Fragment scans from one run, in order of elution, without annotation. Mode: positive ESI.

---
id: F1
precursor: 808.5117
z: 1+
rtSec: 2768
m_z: [152.007,219.175,241.157,242.160,370.174,371.177,588.342,589.344,590.348,808.514]
i: [17,10,10,6,41,30,14,32,8,100]

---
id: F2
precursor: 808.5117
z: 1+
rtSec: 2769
m_z: [241.146,242.223,370.252,371.233,372.241,588.490,589.469,590.438,723.651]
i: [8,4,46,34,5,42,100,27,4]

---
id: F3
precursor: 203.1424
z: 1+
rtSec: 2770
m_z: [133.133,143.043,145.131,147.169,156.965,159.164,161.192,185.206,187.191,193.216]
i: [32,67,26,43,13,28,100,86,11,18]

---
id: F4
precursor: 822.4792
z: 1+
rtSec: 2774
m_z: [386.307,604.463,623.636,637.715,724.787,762.672,763.707,764.746,766.539,804.783]
i: [19,100,37,13,22,14,11,12,14,68]

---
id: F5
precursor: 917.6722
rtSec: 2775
m_z: [469.354,470.339,471.331]
i: [58,100,55]

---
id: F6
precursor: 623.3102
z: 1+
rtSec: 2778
m_z: [249.237,267.282,321.960,511.248,562.615,563.422,565.395,567.372,604.481,606.077]
i: [4,50,29,5,3,7,5,18,21,100]

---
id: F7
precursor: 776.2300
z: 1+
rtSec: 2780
m_z: [184.037,281.005,355.139,371.106,429.151,445.119,503.102,591.592,741.181,758.670]
i: [33,21,23,46,35,39,55,45,100,24]

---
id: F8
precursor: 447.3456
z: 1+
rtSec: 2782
m_z: [85.059,99.125,141.048,148.960,287.236,287.924,289.077,307.163]
i: [27,23,82,5,1,1,100,33]

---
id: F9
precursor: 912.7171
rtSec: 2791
m_z: [651.720,652.653,792.645,825.592,826.819,827.518,828.582,853.529,876.897,894.700]
i: [43,100,31,46,25,22,25,22,21,39]

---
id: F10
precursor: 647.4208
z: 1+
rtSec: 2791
m_z: [479.235,535.298,591.360,647.423]
i: [10,67,100,71]

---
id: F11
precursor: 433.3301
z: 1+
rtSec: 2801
m_z: [85.067,99.114,127.049,141.080,148.970,275.096,289.148,293.194,307.239,415.424]
i: [39,21,59,78,63,100,100,21,19,47]

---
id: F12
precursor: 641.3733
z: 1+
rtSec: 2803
m_z: [195.058,469.391,495.590,517.449,556.101,567.487,581.577,611.404,623.487,624.444]
i: [28,25,12,13,12,9,13,11,100,78]

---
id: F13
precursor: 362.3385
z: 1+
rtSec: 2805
m_z: [275.201,280.935,302.314,305.277,306.930,318.060,319.248,321.175,344.338,345.265]
i: [14,18,20,13,17,24,16,24,100,58]

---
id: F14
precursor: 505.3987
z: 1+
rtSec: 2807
m_z: [261.261,311.274,373.338,430.439,445.424,446.849,464.372,486.568,487.530,496.954]
i: [13,16,14,16,33,12,12,22,100,22]

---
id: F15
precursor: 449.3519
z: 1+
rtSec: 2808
m_z: [85.055,99.018,141.048,142.051,289.096,290.140,291.117,308.186,309.228,431.395]
i: [27,27,79,71,38,100,96,20,21,21]

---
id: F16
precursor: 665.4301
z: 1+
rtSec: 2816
m_z: [217.019,471.341,479.234,495.268,497.240,535.297,541.479,553.305,591.359,647.423]
i: [8,6,14,7,28,44,17,21,69,100]

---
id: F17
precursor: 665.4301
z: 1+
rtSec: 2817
m_z: [471.381,541.541,553.460,591.432,609.374,647.498,648.556]
i: [2,3,3,11,32,100,1]

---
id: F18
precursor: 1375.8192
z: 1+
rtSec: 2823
m_z: [367.367,966.898,1007.150,1182.742,1195.605,1204.573,1290.697,1333.304,1334.071,1347.108]
i: [32,60,39,52,41,30,76,100,74,58]

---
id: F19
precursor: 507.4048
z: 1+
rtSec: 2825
m_z: [391.481,447.548,448.831,449.976,451.350,461.562,471.488,488.557,490.509,491.597]
i: [44,81,71,100,69,37,74,67,99,40]

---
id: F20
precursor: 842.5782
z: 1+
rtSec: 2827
m_z: [463.417,487.361,657.859,741.611,755.705,757.757,782.620,783.702,800.348,825.511]
i: [24,30,73,100,28,25,40,32,63,40]

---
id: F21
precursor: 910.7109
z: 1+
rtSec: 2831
m_z: [283.215,283.974,650.632,651.722,711.653,726.556,823.625,826.529,868.000,893.168]
i: [30,15,100,41,24,23,23,43,29,26]

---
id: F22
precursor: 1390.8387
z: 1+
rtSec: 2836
m_z: [694.272,1103.208,1138.098,1205.468,1209.569,1250.314,1279.900,1313.060,1346.342,1375.308]
i: [70,82,74,61,80,58,94,61,100,58]

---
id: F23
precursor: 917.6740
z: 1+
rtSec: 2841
m_z: [287.058,469.404,470.389,471.385,831.691,857.771,869.531,881.612,899.691]
i: [2,55,100,56,2,2,3,1,2]

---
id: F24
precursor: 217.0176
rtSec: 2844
m_z: [114.068,115.113,129.059,155.115,157.051,158.068,161.168,173.115,176.048,199.174]
i: [11,8,5,44,100,9,9,48,9,45]

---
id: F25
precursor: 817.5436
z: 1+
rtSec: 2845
m_z: [163.112,184.073,198.974,216.985,219.174,325.211,463.222,515.276,537.257,743.460]
i: [5,12,63,5,100,3,5,6,6,3]

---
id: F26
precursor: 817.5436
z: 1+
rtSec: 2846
m_z: [198.876,219.096,526.224,537.389,576.338,632.450,688.433,743.657,744.496,799.653]
i: [34,100,17,11,13,19,46,17,87,9]

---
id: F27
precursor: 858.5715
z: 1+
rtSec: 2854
m_z: [183.998,598.536,659.682,673.655,771.536,772.573,798.909,799.591,800.758,840.988]
i: [35,55,62,100,47,35,51,63,46,46]

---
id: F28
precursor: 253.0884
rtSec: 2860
m_z: [138.036,168.928,192.942,195.009,196.196,207.192,210.985,217.277,235.180,236.223]
i: [8,11,39,66,16,7,65,14,100,12]

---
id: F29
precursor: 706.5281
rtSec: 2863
m_z: [183.998,185.011,186.012,259.118,469.561,470.353,565.640,687.827,688.745,689.761]
i: [100,23,11,5,3,6,3,2,7,5]

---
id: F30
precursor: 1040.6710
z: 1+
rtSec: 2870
m_z: [536.516,698.779,860.893,878.892,955.570,978.504,1010.411,1013.800,1022.762,1023.674]
i: [19,7,8,7,20,7,8,9,100,8]

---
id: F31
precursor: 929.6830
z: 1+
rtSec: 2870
m_z: [268.980,286.990,305.001,465.241,469.328,483.189,483.344,645.244,767.462]
i: [2,100,5,1,12,2,10,2,2]

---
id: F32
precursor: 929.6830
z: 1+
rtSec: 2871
m_z: [286.932,287.931,329.165,469.349,483.379,665.686,911.588]
i: [22,1,1,85,100,1,2]

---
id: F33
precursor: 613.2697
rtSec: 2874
m_z: [203.183,221.187,238.239,239.215,269.322,327.341,340.027,594.674,595.703,596.324]
i: [1,2,1,59,2,42,32,10,21,100]

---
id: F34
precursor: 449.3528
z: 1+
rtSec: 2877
m_z: [85.055,141.080,142.092,148.974,289.340,290.204,291.186,308.220,309.279,431.418]
i: [31,100,70,41,42,94,100,41,45,28]

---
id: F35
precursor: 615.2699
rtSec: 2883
m_z: [239.180,240.210,241.193,327.316,328.313,340.051,341.038,342.044,596.801,598.138]
i: [30,9,8,19,22,5,4,14,10,100]

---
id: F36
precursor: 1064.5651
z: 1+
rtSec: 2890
m_z: [861.765,901.808,902.643,913.818,977.623,979.523,981.395,1004.697,1046.057,1047.387]
i: [58,100,60,60,74,88,87,70,62,55]

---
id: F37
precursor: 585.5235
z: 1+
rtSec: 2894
m_z: [105.070,109.101,119.086,121.101,133.102,203.179,287.236,417.220,473.282,529.344]
i: [3,3,3,2,3,3,4,20,100,32]

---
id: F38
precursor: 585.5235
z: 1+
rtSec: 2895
m_z: [159.075,203.114,269.179,281.279,287.270,353.351,473.292,529.346,567.561,568.512]
i: [4,7,24,6,3,3,12,100,9,5]

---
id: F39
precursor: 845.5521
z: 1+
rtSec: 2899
m_z: [184.073,269.224,283.016,287.239,407.251,459.249,461.267,489.239,505.233,507.245]
i: [49,12,13,9,12,26,18,10,100,17]

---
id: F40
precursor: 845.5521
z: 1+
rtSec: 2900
m_z: [269.251,461.301,487.244,489.280,505.221,507.404,559.436,585.550,660.671,827.747]
i: [4,2,2,2,23,5,7,100,13,8]

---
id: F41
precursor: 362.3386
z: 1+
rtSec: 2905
m_z: [123.078,150.014,259.148,302.197,303.189,304.141,334.270,344.294,345.218,353.438]
i: [12,11,13,22,13,18,15,100,82,17]

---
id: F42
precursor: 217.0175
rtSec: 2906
m_z: [147.169,155.065,157.112,161.107,171.143,173.105,175.055,175.978,189.160,199.058]
i: [8,45,100,6,8,44,11,17,8,55]

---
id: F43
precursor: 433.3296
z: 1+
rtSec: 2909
m_z: [85.078,127.052,141.032,148.962,275.170,289.110,293.211,307.205,320.948,415.420]
i: [43,68,73,29,84,100,35,29,35,55]

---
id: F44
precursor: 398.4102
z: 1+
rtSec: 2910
m_z: [199.097,268.223,299.200,325.271,338.260,339.285,340.352,354.392,380.344,381.310]
i: [17,8,86,8,15,17,9,7,100,52]

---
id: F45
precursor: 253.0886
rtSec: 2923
m_z: [59.045,138.126,168.983,192.983,194.996,207.212,211.011,217.250,235.165,236.180]
i: [36,7,10,36,85,10,64,13,100,11]

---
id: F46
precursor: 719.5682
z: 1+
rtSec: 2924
m_z: [183.993,259.032,483.415,578.682,604.727,659.635,701.634,702.784]
i: [100,1,3,1,1,1,20,1]

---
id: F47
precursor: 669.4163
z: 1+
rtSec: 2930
m_z: [329.134,451.121,522.772,571.442,609.535,611.508,626.687,650.732,651.644,652.509]
i: [17,10,11,15,32,79,10,28,100,36]

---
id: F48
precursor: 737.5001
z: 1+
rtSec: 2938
m_z: [184.004,482.471,483.477,639.523,677.602,678.793,679.641,718.883,719.649,720.544]
i: [58,59,55,81,66,57,94,63,100,57]

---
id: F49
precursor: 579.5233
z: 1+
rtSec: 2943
m_z: [239.227,240.229,248.283,265.274,266.283,267.234,321.349,322.342,504.667,561.586]
i: [40,40,17,94,100,15,18,19,20,23]

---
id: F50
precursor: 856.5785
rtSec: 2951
m_z: [184.011,185.009,590.948,671.687,684.790,769.584,796.681,797.652,838.665,839.657]
i: [100,27,15,25,13,57,20,27,45,23]

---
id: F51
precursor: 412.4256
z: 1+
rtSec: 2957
m_z: [217.137,301.161,338.385,354.305,367.429,370.095,377.433,394.425,395.382,412.429]
i: [10,100,12,11,10,16,10,82,68,60]

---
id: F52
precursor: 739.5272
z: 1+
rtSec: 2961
m_z: [247.238,265.214,303.273,321.303,401.276,419.235,457.308,475.331,603.605,722.332]
i: [14,50,35,16,18,18,18,17,62,100]

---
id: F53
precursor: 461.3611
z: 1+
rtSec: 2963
m_z: [85.052,99.037,113.024,141.050,148.947,155.057,289.100,303.162,307.183,321.192]
i: [37,41,10,72,14,74,100,85,39,31]

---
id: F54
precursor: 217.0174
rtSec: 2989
m_z: [111.044,114.091,138.993,155.070,157.097,173.081,177.008,187.004,199.097,217.018]
i: [6,4,1,23,2,12,2,1,2,100]

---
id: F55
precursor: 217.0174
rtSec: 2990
m_z: [111.059,115.022,133.124,155.071,157.030,157.905,173.084,175.200,176.021,198.971]
i: [6,12,9,38,100,7,38,9,9,55]

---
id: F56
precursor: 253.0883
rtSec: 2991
m_z: [95.071,138.169,169.096,192.956,195.051,196.210,211.045,217.160,235.204,236.198]
i: [8,15,10,56,100,21,88,12,100,15]

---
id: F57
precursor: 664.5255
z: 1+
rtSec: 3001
m_z: [184.003,217.062,469.407,470.381,552.404,604.682,607.562,608.444,646.539,647.595]
i: [100,1,3,12,3,2,3,18,7,6]

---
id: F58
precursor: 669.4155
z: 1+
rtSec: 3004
m_z: [251.294,283.249,295.211,488.749,489.677,609.486,610.607,611.479,651.631,652.516]
i: [9,7,11,6,14,6,6,100,42,7]

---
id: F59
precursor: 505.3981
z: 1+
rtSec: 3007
m_z: [417.410,433.293,443.465,445.468,447.437,469.417,486.505,487.452,488.471,496.751]
i: [6,6,4,15,15,10,5,100,22,21]

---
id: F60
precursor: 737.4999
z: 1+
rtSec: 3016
m_z: [125.000,184.073,185.077,186.078,299.146,327.174,549.307,605.374,639.440,661.432]
i: [2,100,15,2,1,3,2,4,16,4]

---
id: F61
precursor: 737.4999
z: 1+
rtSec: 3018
m_z: [184.053,185.129,186.106,639.564,677.628,679.540,680.168,718.508,719.685,720.740]
i: [82,7,5,71,5,100,10,8,23,6]

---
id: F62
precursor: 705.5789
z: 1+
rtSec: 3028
m_z: [98.984,104.107,125.000,184.074,185.077,186.078]
i: [1,1,8,100,27,12]

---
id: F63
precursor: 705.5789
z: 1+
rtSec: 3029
m_z: [184.007,185.010,186.015,686.670,687.678]
i: [100,26,9,6,11]

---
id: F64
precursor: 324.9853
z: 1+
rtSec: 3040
m_z: [123.126,137.042,227.148,265.099,267.180,271.216,283.206,289.253,306.307,307.239]
i: [5,6,7,36,13,6,10,14,20,100]

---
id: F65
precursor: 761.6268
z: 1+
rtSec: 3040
m_z: [95.085,125.000,184.073,185.077,186.078,265.254,577.519,606.653]
i: [1,3,100,16,6,1,20,1]

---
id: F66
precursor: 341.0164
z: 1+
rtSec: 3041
m_z: [95.085,109.101,324.987,326.966,341.018]
i: [1,1,20,1,100]

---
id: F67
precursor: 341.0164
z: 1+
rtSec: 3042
m_z: [81.055,95.112,97.135,123.097,267.325,285.275,323.262,324.998,326.084,326.993]
i: [3,4,3,4,4,11,7,100,6,4]

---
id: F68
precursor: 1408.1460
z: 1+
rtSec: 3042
m_z: [98.984,104.107,125.000,184.073,185.077,186.078]
i: [5,2,12,100,12,3]

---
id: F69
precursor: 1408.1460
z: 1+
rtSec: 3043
m_z: [686.744,703.091,703.713,704.654,705.631,717.651,718.754,886.721,887.720,888.697]
i: [3,4,80,100,31,3,4,52,85,28]

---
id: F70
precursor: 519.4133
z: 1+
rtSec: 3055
m_z: [109.101,115.860,123.116,147.857,237.180,264.269,265.272,340.694,428.120,501.427]
i: [6,5,7,5,5,73,100,5,5,9]

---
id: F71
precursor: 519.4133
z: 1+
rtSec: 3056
m_z: [264.251,265.257,458.526,459.474,461.474,473.542,489.664,491.007,501.487,502.439]
i: [55,48,5,10,26,10,8,6,100,22]

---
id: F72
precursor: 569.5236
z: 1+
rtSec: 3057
m_z: [95.034,179.858,190.111,270.959,303.093,303.374,407.764,431.953,443.408,542.811]
i: [69,75,68,100,72,80,65,72,76,97]

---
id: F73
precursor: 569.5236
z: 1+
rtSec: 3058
m_z: [429.164,430.224,509.510,511.513,513.466,533.495,547.225,551.450,552.455,561.125]
i: [11,8,19,27,12,8,8,100,34,11]

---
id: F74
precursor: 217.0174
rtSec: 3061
m_z: [115.055,129.121,155.092,157.051,158.125,161.110,173.118,175.029,176.076,198.965]
i: [8,9,41,100,7,10,52,11,23,85]

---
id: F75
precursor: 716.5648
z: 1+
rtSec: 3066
m_z: [183.995,536.614,554.678,575.642,587.686,656.119,657.629,658.707,698.603,699.695]
i: [25,23,5,10,3,3,4,8,100,14]

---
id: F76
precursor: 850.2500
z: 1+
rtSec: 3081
m_z: [281.056,355.135,371.087,429.095,445.132,503.096,577.243,651.604,815.306,832.674]
i: [8,32,12,13,11,8,8,100,46,9]

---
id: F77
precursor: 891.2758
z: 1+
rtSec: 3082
m_z: [631.663,728.616,729.680,748.042,803.731,804.690,806.757,831.724,872.963,873.758]
i: [14,100,60,13,60,31,21,13,39,26]

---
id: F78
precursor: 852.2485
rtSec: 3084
m_z: [355.178,356.182,357.083,653.716,767.742,792.798,793.734,816.674,817.335,834.931]
i: [18,21,25,100,28,27,59,31,74,18]

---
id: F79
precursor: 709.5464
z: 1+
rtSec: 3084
m_z: [125.000,127.004,184.073,185.077,186.078,187.082]
i: [6,1,100,38,31,3]

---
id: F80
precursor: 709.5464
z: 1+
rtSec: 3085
m_z: [183.985,184.983,186.000,187.016,350.314,351.252,359.302,651.421,691.611,692.628]
i: [100,38,30,6,7,5,3,7,8,4]

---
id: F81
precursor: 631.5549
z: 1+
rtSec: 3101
m_z: [163.051,268.237,272.199,289.199,290.185,345.265,346.270,347.278,613.564,631.560]
i: [11,10,10,14,12,34,53,12,17,100]

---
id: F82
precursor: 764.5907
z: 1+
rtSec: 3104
m_z: [95.085,121.101,125.000,131.086,184.073,185.077,265.253,337.274,339.290,623.504]
i: [2,2,2,1,100,2,2,2,11,16]

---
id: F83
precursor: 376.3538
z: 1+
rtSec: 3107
m_z: [177.163,257.260,264.951,289.204,318.218,319.280,334.347,348.293,358.315,359.358]
i: [10,12,9,10,13,11,12,12,100,39]

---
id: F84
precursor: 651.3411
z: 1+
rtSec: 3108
m_z: [181.185,277.230,295.249,322.003,591.502,595.422,632.105,632.888,633.744,634.366]
i: [2,12,100,52,3,2,3,6,27,91]

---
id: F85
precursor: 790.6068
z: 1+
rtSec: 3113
m_z: [184.033,604.861,605.702,649.622,692.656,729.615,730.656,731.654,732.682,772.713]
i: [19,7,79,34,6,4,23,27,100,12]

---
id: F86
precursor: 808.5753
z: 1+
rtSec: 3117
m_z: [184.024,184.996,185.982,569.519,625.703,748.769,749.606,754.628,790.645]
i: [100,20,5,1,4,3,14,1,1]

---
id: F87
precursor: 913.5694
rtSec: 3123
m_z: [282.999,284.019,285.012,630.802,631.689,651.667,652.683,653.654,828.691,895.905]
i: [29,8,6,6,9,13,19,100,39,9]

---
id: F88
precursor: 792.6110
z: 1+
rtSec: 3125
m_z: [125.000,146.982,184.073,185.077,186.079,571.480,587.504,607.555,609.485,733.478]
i: [2,16,100,6,2,2,9,2,17,5]

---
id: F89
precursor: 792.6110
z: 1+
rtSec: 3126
m_z: [184.009,606.664,607.794,609.623,651.715,733.631,734.662,754.721,755.676,774.746]
i: [8,3,17,7,4,56,100,13,6,9]

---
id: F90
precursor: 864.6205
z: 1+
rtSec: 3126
m_z: [184.073,266.283,284.295,446.301,522.524,540.533,599.507,653.551,664.385,674.644]
i: [29,11,14,5,100,7,7,10,5,5]

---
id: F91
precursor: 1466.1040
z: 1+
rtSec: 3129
m_z: [98.984,104.107,125.000,184.073,185.077,186.078,198.089]
i: [4,1,11,100,12,2,1]

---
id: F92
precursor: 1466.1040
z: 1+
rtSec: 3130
m_z: [732.591,733.604,734.578,746.660,747.618,748.571,915.763,916.675,917.701,1407.096]
i: [57,100,59,7,14,8,3,5,4,6]

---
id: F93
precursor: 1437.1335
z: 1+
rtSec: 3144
m_z: [705.619,706.299,719.697,732.619,733.618,746.611,835.703,856.707,888.704,915.659]
i: [65,1,3,95,1,9,1,2,2,100]

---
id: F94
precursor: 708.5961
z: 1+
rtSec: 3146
m_z: [125.000,184.073,185.077,186.078,187.081]
i: [3,100,33,26,3]

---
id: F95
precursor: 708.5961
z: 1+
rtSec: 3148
m_z: [183.985,185.001,185.993,187.055,650.600,662.509,689.696,690.701,691.604]
i: [100,40,28,4,1,3,2,7,2]

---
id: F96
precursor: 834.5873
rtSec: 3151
m_z: [183.999,185.003,185.975,207.894,570.513,627.633,649.620,747.533,775.721,816.823]
i: [100,24,7,3,2,3,17,8,3,3]

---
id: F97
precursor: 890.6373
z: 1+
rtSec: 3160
m_z: [184.073,283.019,284.023,285.024,286.026,299.904,606.555,607.558,608.558,803.569]
i: [11,100,39,59,12,5,11,14,24,6]

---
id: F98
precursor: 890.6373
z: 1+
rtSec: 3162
m_z: [283.084,284.015,285.042,607.758,608.780,628.571,629.728,630.674,832.673,872.783]
i: [43,16,16,12,17,11,14,43,100,25]

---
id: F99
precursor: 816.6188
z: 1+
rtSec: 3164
m_z: [184.059,629.769,630.719,631.774,718.717,756.919,757.640,758.694,798.774,799.766]
i: [47,10,18,100,12,13,44,54,18,35]

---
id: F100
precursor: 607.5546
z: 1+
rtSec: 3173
m_z: [247.251,248.239,265.261,266.283,267.260,268.263,321.328,322.339,532.629,533.651]
i: [19,19,96,100,51,35,21,26,21,15]

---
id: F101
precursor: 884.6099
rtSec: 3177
m_z: [184.032,478.401,628.236,690.595,699.693,824.629,826.639,865.769,866.847,867.664]
i: [53,30,57,37,30,78,55,39,100,49]

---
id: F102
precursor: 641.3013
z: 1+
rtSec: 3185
m_z: [137.131,153.137,249.188,267.175,339.977,621.129,622.364,624.172]
i: [1,1,3,67,27,1,3,100]

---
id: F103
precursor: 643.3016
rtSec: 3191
m_z: [267.235,268.251,269.251,340.071,341.150,342.114,359.436,623.259,625.755,626.385]
i: [51,21,16,13,7,20,3,3,29,100]

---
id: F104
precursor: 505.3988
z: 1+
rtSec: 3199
m_z: [423.092,445.523,446.340,447.547,449.517,451.436,469.538,487.454,488.434,496.844]
i: [6,13,8,16,13,8,13,100,24,11]

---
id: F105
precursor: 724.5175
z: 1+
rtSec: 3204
m_z: [267.203,359.237,360.258,361.246,364.281,365.262,366.226,599.576,705.540,706.563]
i: [3,20,36,20,85,100,48,3,9,28]

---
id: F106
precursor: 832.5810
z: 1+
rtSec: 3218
m_z: [183.976,633.721,647.719,648.659,649.668,745.573,772.596,773.584,774.487,814.801]
i: [60,2,3,4,18,4,19,100,2,3]

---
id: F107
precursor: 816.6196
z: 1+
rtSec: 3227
m_z: [184.001,605.606,629.696,631.652,675.572,718.599,757.633,758.738,798.902,799.776]
i: [26,100,8,81,68,13,44,15,13,15]

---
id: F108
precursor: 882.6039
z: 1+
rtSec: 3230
m_z: [184.073,207.998,305.980,306.983,308.007,478.330,502.334,504.350,795.489,822.539]
i: [100,8,17,12,12,18,34,16,24,12]

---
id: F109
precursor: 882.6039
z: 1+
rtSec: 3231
m_z: [502.437,504.409,600.349,626.314,795.639,822.672,823.613,864.323,864.949,865.791]
i: [54,44,16,26,52,100,56,20,40,24]

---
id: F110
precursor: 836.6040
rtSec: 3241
m_z: [183.995,185.021,186.050,629.603,651.621,748.669,749.605,754.646,777.665,818.777]
i: [76,20,6,5,100,7,41,9,8,5]

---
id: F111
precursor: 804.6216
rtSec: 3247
m_z: [95.085,135.117,146.982,184.073,313.273,599.504,605.551,621.485,649.520,745.477]
i: [5,3,33,100,7,8,18,48,9,5]

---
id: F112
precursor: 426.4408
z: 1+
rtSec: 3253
m_z: [259.237,269.236,353.123,365.745,366.386,367.257,384.338,391.371,408.466,409.459]
i: [23,8,8,12,20,15,15,12,100,76]

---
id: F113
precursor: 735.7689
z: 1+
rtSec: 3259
m_z: [125.000,184.074,185.077,186.078,368.390]
i: [2,100,18,6,46]

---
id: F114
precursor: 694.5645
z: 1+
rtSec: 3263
m_z: [125.000,184.073,185.077,186.078]
i: [2,100,26,12]

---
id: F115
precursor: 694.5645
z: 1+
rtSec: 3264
m_z: [184.019,185.007,186.026,676.743,677.765]
i: [100,33,13,4,3]

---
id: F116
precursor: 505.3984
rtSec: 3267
m_z: [283.106,439.488,445.379,446.248,463.466,486.525,487.531,488.458,496.824,497.450]
i: [6,7,14,6,8,11,100,26,8,7]

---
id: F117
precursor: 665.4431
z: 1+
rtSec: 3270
m_z: [309.326,471.392,605.571,607.629,608.817,609.609,630.732,646.932,647.644,648.602]
i: [10,12,10,12,27,56,15,12,100,30]

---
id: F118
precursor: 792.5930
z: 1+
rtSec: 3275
m_z: [184.014,184.980,482.509,605.624,606.657,607.632,651.583]
i: [100,2,1,4,5,25,90]

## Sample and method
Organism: Homo sapiens
Mass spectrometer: LTQ Orbitrap Velos
Run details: time: 24 hours; material: Calu-3 2B4 cells; method: lipidomics, positive mode; treatment: MERS-CoV expressing RFP infection
Data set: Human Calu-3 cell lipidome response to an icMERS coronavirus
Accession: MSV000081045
